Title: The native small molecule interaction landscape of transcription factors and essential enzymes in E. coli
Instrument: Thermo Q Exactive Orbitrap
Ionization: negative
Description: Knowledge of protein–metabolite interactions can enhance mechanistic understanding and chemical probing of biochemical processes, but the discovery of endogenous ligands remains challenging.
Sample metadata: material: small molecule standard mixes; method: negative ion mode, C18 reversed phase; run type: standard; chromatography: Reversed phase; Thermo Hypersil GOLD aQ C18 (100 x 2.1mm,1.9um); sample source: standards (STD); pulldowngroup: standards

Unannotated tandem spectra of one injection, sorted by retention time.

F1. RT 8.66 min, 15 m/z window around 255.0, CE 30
mass/charge;Relative
75.0;7
87.0;6
89.0;13
93.0;7
95.0;4
103.0;67
104.0;7
105.0;9
115.0;4
117.0;61
118.0;8
119.0;9
121.0;24
123.0;8
131.0;100
132.0;16
133.0;14
145.0;14
148.9;12
159.0;24
161.0;11
175.0;14
189.0;23
190.0;5
191.0;8
203.0;16
204.0;5
205.0;6
215.0;21
216.0;4
217.0;4
217.0;6
231.0;19
232.0;5
233.0;6
255.2;44

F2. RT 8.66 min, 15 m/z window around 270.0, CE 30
mass/charge;Relative
62.0;10
87.0;3
97.0;4
103.0;27
104.0;4
105.0;7
115.0;9
117.0;10
119.0;3
121.0;7
123.0;4
131.0;100
132.0;14
133.0;23
147.0;17
148.0;5
148.9;5
150.9;3
159.0;64
160.0;11
161.0;12
175.0;12
176.0;2
217.0;3
219.0;2
220.9;2
231.0;2
247.0;3
265.1;3

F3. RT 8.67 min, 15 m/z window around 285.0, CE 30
mass/charge;Relative
62.0;9
69.0;5
81.0;4
103.0;14
105.0;5
115.0;5
119.0;17
121.0;3
123.0;2
131.0;52
132.0;6
133.0;17
136.9;3
147.0;100
148.0;2
159.0;26
160.0;4
161.0;10
167.0;4
175.0;68
176.0;4
220.9;2
225.0;6
232.9;3
248.9;2
253.0;13
254.0;2
255.0;2
276.9;3
281.0;4
283.3;28
284.3;4

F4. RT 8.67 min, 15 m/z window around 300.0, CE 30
mass/charge;Relative
62.0;4
119.0;16
131.0;3
147.0;100
148.0;2
175.0;68
176.0;2
183.0;3
220.9;4
248.9;2
297.2;6

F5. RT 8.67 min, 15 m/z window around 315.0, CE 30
mass/charge;Relative
57.0;7
62.0;7
80.0;4
87.0;5
97.0;6
97.1;3
99.0;7
119.0;5
133.0;8
147.0;19
151.0;5
151.0;8
161.0;3
175.0;14
178.9;3
181.0;5
181.0;5
183.0;66
184.0;8
185.0;3
191.9;4
199.2;4
204.9;5
209.0;4
220.9;4
222.9;3
234.9;9
236.9;3
238.9;3
253.0;4
280.9;3
311.0;4
311.2;100
311.3;4
312.2;21
313.2;8

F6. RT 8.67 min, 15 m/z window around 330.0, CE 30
mass/charge;Relative
57.0;4
59.0;3
69.0;43
80.0;2
87.0;6
97.1;4
103.0;4
117.0;4
119.0;3
119.0;3
131.0;4
133.0;5
146.1;4
147.0;5
167.0;22
181.0;2
183.0;59
184.0;7
195.0;3
197.0;3
204.9;3
220.9;3
223.0;4
233.0;3
236.9;2
253.0;3
281.0;7
294.9;6
296.9;3
309.0;7
325.2;100
326.2;19
327.2;5
327.3;21
328.3;5
329.3;4

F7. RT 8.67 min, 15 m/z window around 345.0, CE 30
mass/charge;Relative
57.0;13
87.0;13
97.0;7
97.1;7
103.0;22
117.0;14
119.0;8
131.0;30
133.0;22
146.1;8
147.0;24
159.0;12
161.0;13
175.0;16
181.0;8
183.0;84
184.0;9
195.0;10
209.0;7
220.9;13
237.0;8
248.9;8
266.9;16
275.0;7
282.9;10
296.9;11
310.9;15
311.3;6
323.0;8
324.9;8
339.2;100
339.3;8
340.2;25
341.2;7
343.3;21
344.3;9

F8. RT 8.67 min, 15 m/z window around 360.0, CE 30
mass/charge;Relative
57.0;14
87.0;16
97.1;11
103.0;18
119.0;12
131.0;65
133.0;37
147.0;100
151.0;21
159.0;30
161.0;17
163.0;17
175.0;71
181.0;12
181.0;27
195.0;26
204.9;12
206.9;12
209.0;36
219.0;10
220.9;24
222.9;11
234.9;48
238.9;11
253.0;22
266.9;23
276.9;14
288.9;11
290.9;10
296.9;21
310.9;15
311.0;25
320.9;10
324.9;20
339.0;49
352.9;13

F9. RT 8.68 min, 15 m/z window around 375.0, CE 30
mass/charge;Relative
57.0;9
87.0;11
89.0;7
97.1;7
103.0;28
117.0;11
119.0;12
121.0;7
131.0;45
133.0;17
147.0;100
159.0;13
175.0;81
189.0;15
191.0;10
217.0;25
219.0;9
220.9;12
231.0;7
232.9;10
233.0;9
234.9;8
236.9;10
247.0;8
255.2;14
264.9;13
266.9;9
296.9;7
304.9;12
310.9;9
311.2;10
313.2;17
324.9;9
341.2;20
368.4;14
369.2;11

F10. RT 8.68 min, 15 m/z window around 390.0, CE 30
mass/charge;Relative
57.0;9
59.0;11
87.0;14
89.0;10
97.1;11
103.0;44
105.0;11
117.0;25
119.0;9
131.0;100
132.0;18
133.0;26
136.9;10
147.0;59
148.9;9
150.9;9
159.0;46
161.0;26
164.9;10
175.0;48
219.0;9
220.9;8
232.9;23
233.0;8
234.9;16
236.9;8
247.0;13
259.0;12
264.9;11
273.0;11
275.0;11
283.3;11
339.0;8
339.2;10
341.3;17
369.2;29

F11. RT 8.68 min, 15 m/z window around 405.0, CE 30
mass/charge;Relative
57.0;5
59.0;3
87.0;6
95.0;3
99.0;3
103.0;17
105.0;3
115.0;4
117.0;8
119.0;9
131.0;72
132.0;12
133.0;19
145.0;3
147.0;89
159.0;43
160.0;4
161.0;17
164.9;8
175.0;100
176.0;3
205.0;3
206.9;3
220.9;6
223.0;3
231.0;4
234.9;4
247.0;6
248.9;8
260.9;4
275.0;15
276.9;8
278.9;4
288.9;16
290.9;3
350.4;3

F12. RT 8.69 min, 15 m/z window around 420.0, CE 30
mass/charge;Relative
57.0;3
59.0;2
83.0;2
87.0;5
97.1;3
103.0;4
115.0;2
119.0;9
131.0;21
133.0;9
147.0;100
148.0;2
150.7;2
151.0;3
159.0;16
161.0;11
164.9;3
175.0;97
176.0;5
220.9;5
248.9;2
260.9;2
266.9;2
276.9;11
288.9;9
304.9;15
311.2;3
334.9;3
387.3;4
418.9;3
419.3;8

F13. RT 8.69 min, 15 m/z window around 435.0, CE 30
mass/charge;Relative
57.0;7
59.0;3
73.0;3
87.0;4
91.8;3
97.1;5
103.0;3
113.1;3
119.0;7
131.0;7
133.0;3
147.0;86
151.0;3
159.0;5
175.0;100
176.0;4
220.9;3
234.9;4
237.0;3
253.0;3
264.9;5
266.9;6
294.9;3
304.9;21
311.2;4
322.9;3
323.0;3
324.9;3
325.2;6
339.0;4
350.9;4
394.9;3
403.3;4
408.9;3
434.9;3
434.9;4

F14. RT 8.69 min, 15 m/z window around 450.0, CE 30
mass/charge;Relative
57.0;48
59.0;29
62.0;15
83.0;46
87.0;46
97.1;21
103.0;51
113.1;15
117.0;30
119.0;22
131.0;94
133.0;24
147.0;100
151.0;15
159.0;55
161.0;15
175.0;83
181.0;19
183.0;22
209.0;21
220.9;18
222.9;15
234.9;46
236.9;20
238.9;18
247.0;16
253.0;20
259.0;29
260.9;16
264.9;35
275.0;44
278.9;15
311.0;21
325.2;18
339.0;39
354.9;21

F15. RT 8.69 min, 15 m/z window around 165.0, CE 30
mass/charge;Relative
69.0;89
87.0;13
89.0;2
103.0;81
104.0;12
105.0;18
115.0;4
119.0;8
131.0;100
132.0;15
133.0;24
147.0;3
159.0;3

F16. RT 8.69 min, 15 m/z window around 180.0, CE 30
mass/charge;Relative
62.0;2
119.0;58
147.0;100
151.0;2
169.0;3
175.0;6

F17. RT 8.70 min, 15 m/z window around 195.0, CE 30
mass/charge;Relative
57.0;9
59.0;7
62.0;32
73.0;6
77.0;6
85.0;7
87.0;6
103.0;6
109.0;12
119.0;6
121.0;5
123.0;14
125.1;5
133.0;32
135.0;5
135.0;5
145.0;5
151.0;46
152.0;10
153.0;16
153.0;5
154.9;22
155.1;11
161.0;25
163.0;5
163.0;7
167.0;10
169.0;100
169.0;6
170.0;11
171.0;8
177.9;5
181.0;26
183.0;21
187.0;12
191.1;7

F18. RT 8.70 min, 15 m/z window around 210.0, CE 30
mass/charge;Relative
57.0;5
59.0;4
71.0;3
87.0;3
103.0;11
109.0;3
117.0;5
119.0;4
121.0;6
131.0;9
133.0;6
143.0;5
144.0;33
148.9;4
153.0;5
161.0;6
163.0;4
169.0;69
170.0;7
171.0;5
172.0;4
175.0;5
181.0;27
182.0;3
183.0;100
184.0;11
185.0;9
187.0;3
189.0;10
197.0;12
198.0;37
201.0;8
203.0;5
204.0;20
207.0;13
207.1;6

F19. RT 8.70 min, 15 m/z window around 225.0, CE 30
mass/charge;Relative
57.0;4
69.0;8
87.0;4
103.0;15
105.0;7
113.0;13
119.0;10
131.0;42
132.0;5
133.0;21
135.0;5
137.0;6
147.0;11
149.0;13
151.0;6
153.0;24
154.0;3
159.0;21
161.0;6
163.0;7
165.0;5
167.0;38
168.0;7
169.0;5
177.0;7
181.0;54
182.0;11
183.0;9
189.0;6
195.0;79
196.0;17
196.9;4
197.0;100
198.0;12
199.0;8
223.0;7

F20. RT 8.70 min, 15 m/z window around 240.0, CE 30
mass/charge;Relative
87.0;9
89.0;9
103.0;22
110.9;7
112.9;7
117.0;13
119.0;8
121.0;4
131.0;23
133.0;43
134.0;6
135.0;5
147.0;32
147.0;4
151.0;53
152.0;12
153.0;9
159.0;5
163.0;14
175.0;25
175.0;8
181.0;61
182.0;15
183.0;10
189.0;11
191.0;4
191.0;5
196.9;12
203.0;11
209.0;100
210.0;20
211.0;8
211.0;19
217.0;16
219.0;5
237.0;8

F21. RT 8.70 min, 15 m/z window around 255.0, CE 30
mass/charge;Relative
75.0;5
87.0;4
89.0;10
93.0;8
95.0;4
103.0;55
104.0;8
105.0;7
107.0;4
115.0;5
117.0;57
118.0;5
119.0;9
121.0;20
123.0;10
131.0;100
132.0;14
133.0;16
145.0;14
148.9;11
159.0;21
161.0;8
175.0;12
189.0;18
190.0;4
191.0;8
203.0;16
204.0;5
205.0;6
215.0;19
216.0;7
217.0;6
219.0;4
231.0;19
233.0;7
255.2;39

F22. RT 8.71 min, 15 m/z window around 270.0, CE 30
mass/charge;Relative
62.0;8
87.0;4
89.0;3
97.0;5
103.0;30
104.0;3
105.0;6
115.0;7
117.0;9
119.0;4
120.0;2
121.0;7
123.0;4
131.0;100
132.0;12
133.0;19
147.0;16
148.0;5
148.9;5
150.9;4
159.0;58
160.0;7
161.0;12
175.0;9
176.0;2
231.0;2
247.0;3
248.9;2
265.1;3

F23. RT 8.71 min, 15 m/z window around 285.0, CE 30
mass/charge;Relative
62.0;11
69.0;6
81.0;7
87.0;2
103.0;13
105.0;5
115.0;5
119.0;15
131.0;54
132.0;8
133.0;19
136.9;3
147.0;100
148.0;3
148.9;2
159.0;23
160.0;4
161.0;8
164.9;3
166.9;2
167.0;5
175.0;76
176.0;4
220.9;3
225.0;7
248.9;4
253.0;14
254.0;2
276.9;4
281.0;5
283.3;28
284.3;5

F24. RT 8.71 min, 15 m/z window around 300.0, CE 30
mass/charge;Relative
62.0;3
119.0;14
131.0;4
133.0;2
147.0;100
159.0;2
175.0;71
176.0;2
183.0;3
220.9;3
238.9;2
297.2;8
297.2;2

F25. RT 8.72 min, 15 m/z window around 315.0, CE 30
mass/charge;Relative
57.0;9
59.0;4
62.0;7
80.0;3
87.0;4
97.0;3
99.0;5
119.0;6
133.0;7
147.0;24
151.0;7
151.0;6
161.0;3
175.0;14
178.9;3
181.0;4
181.0;4
183.0;59
184.0;7
191.9;3
197.0;3
199.2;4
204.9;3
209.0;3
209.0;3
220.9;5
222.9;3
234.9;9
238.9;3
253.0;3
280.9;4
311.0;3
311.2;100
311.3;3
312.2;20
313.2;6

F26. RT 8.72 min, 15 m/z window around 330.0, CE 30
mass/charge;Relative
57.0;8
59.0;3
69.0;44
87.0;9
97.0;4
97.1;3
103.0;4
117.0;3
119.0;3
131.0;5
131.0;4
133.0;3
146.1;5
147.0;6
167.0;27
170.0;3
175.0;3
183.0;64
184.0;9
195.0;6
197.0;3
223.0;6
232.9;4
239.0;3
248.9;3
253.0;6
281.0;5
294.9;6
309.0;7
311.3;4
325.2;100
326.2;18
327.2;4
327.3;20
328.3;6
329.3;4

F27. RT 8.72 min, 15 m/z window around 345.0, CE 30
mass/charge;Relative
57.0;14
59.0;11
87.0;17
97.1;8
103.0;24
113.1;7
117.0;13
119.0;7
121.0;8
131.0;34
133.0;19
146.1;8
147.0;30
159.0;7
161.0;11
175.0;15
181.0;11
181.0;7
183.0;77
184.0;11
195.0;8
220.9;16
237.0;6
238.9;12
248.9;10
266.9;16
296.9;13
310.9;17
323.0;11
324.9;17
339.2;100
339.3;11
339.3;7
340.2;25
341.2;7
343.3;22

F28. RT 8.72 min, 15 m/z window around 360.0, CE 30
mass/charge;Relative
57.0;14
59.0;10
87.0;14
103.0;18
119.0;15
131.0;64
133.0;33
147.0;100
151.0;15
159.0;31
161.0;19
175.0;67
181.0;17
181.0;30
195.0;15
206.9;10
209.0;39
220.9;24
222.9;14
234.9;41
237.0;9
238.9;13
248.9;13
250.9;9
253.0;14
266.9;16
276.9;14
282.9;11
288.9;16
296.9;17
310.9;19
311.0;25
324.9;14
339.0;46
340.0;9
352.9;12

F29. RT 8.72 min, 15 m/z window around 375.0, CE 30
mass/charge;Relative
57.0;10
87.0;14
97.1;9
103.0;31
117.0;12
119.0;10
131.0;49
133.0;19
147.0;100
159.0;9
161.0;10
175.0;87
189.0;10
191.0;10
203.0;10
205.0;11
217.0;17
219.0;12
220.9;14
232.9;10
234.9;9
237.0;9
245.0;8
255.2;13
264.9;16
266.9;10
278.9;12
296.9;10
304.9;15
313.2;24
314.2;8
324.9;9
341.2;17
342.2;11
368.4;14
369.2;15

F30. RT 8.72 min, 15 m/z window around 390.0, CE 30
mass/charge;Relative
57.0;12
75.0;8
87.0;20
103.0;44
105.0;8
117.0;26
119.0;12
131.0;100
132.0;13
133.0;20
136.9;9
147.0;54
159.0;39
160.0;8
161.0;18
164.9;20
175.0;39
189.0;9
205.0;9
219.0;11
232.9;25
233.0;8
234.9;11
236.9;10
247.0;12
248.9;8
259.0;12
260.9;13
262.9;9
264.9;11
275.0;12
283.3;9
339.0;8
339.2;9
341.3;19
369.3;21
